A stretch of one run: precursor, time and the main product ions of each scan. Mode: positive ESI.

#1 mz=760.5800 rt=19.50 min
mz,intensity
184.027,100
185.012,23
186.024,8
478.226,6
701.520,10

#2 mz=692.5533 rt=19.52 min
mz,intensity
184.074,100
185.078,25
186.079,12
692.556,7

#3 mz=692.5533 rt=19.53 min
mz,intensity
184.056,100
185.053,29
186.078,13
451.370,4

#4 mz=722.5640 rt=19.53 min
mz,intensity
184.074,100
185.078,27
186.079,12
722.563,10

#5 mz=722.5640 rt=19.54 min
mz,intensity
184.005,100
185.003,28
186.031,11
598.496,19
705.426,10

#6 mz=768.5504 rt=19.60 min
mz,intensity
146.983,100
184.074,44
339.291,4
340.295,7
563.507,44
585.489,64
627.530,16
709.482,25
768.559,10

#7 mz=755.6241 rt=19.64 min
mz,intensity
184.074,100
185.078,24
186.079,11
755.625,4

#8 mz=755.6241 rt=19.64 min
mz,intensity
184.052,100
185.028,28
186.011,11
631.606,7
696.465,10

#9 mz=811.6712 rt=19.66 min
mz,intensity
184.028,34
185.077,8
207.963,10
507.409,4
528.374,12
529.292,9
605.640,6
714.675,22
725.654,6
753.004,24
753.716,100
768.528,11
769.699,7
776.624,6
793.539,7
794.624,10

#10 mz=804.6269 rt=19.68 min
mz,intensity
135.116,4
146.982,10
184.074,100
197.070,7
265.254,4
267.267,4
475.213,10
605.554,29
619.565,11
621.495,5
719.412,5
771.470,4

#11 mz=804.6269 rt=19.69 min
mz,intensity
184.063,4
605.488,100
619.543,24
663.595,8
745.540,6
746.548,46
761.489,6

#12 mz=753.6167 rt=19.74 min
mz,intensity
184.017,100
185.026,16
695.445,12

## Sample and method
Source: Homo sapiens
MS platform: LTQ Orbitrap Velos
Study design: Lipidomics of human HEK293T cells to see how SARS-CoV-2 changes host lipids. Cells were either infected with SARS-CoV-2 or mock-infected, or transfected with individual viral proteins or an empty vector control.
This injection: strain: HEK293T; treatment: viral protein NSP8 plasmid; material: cells; time: 48 h
Dataset: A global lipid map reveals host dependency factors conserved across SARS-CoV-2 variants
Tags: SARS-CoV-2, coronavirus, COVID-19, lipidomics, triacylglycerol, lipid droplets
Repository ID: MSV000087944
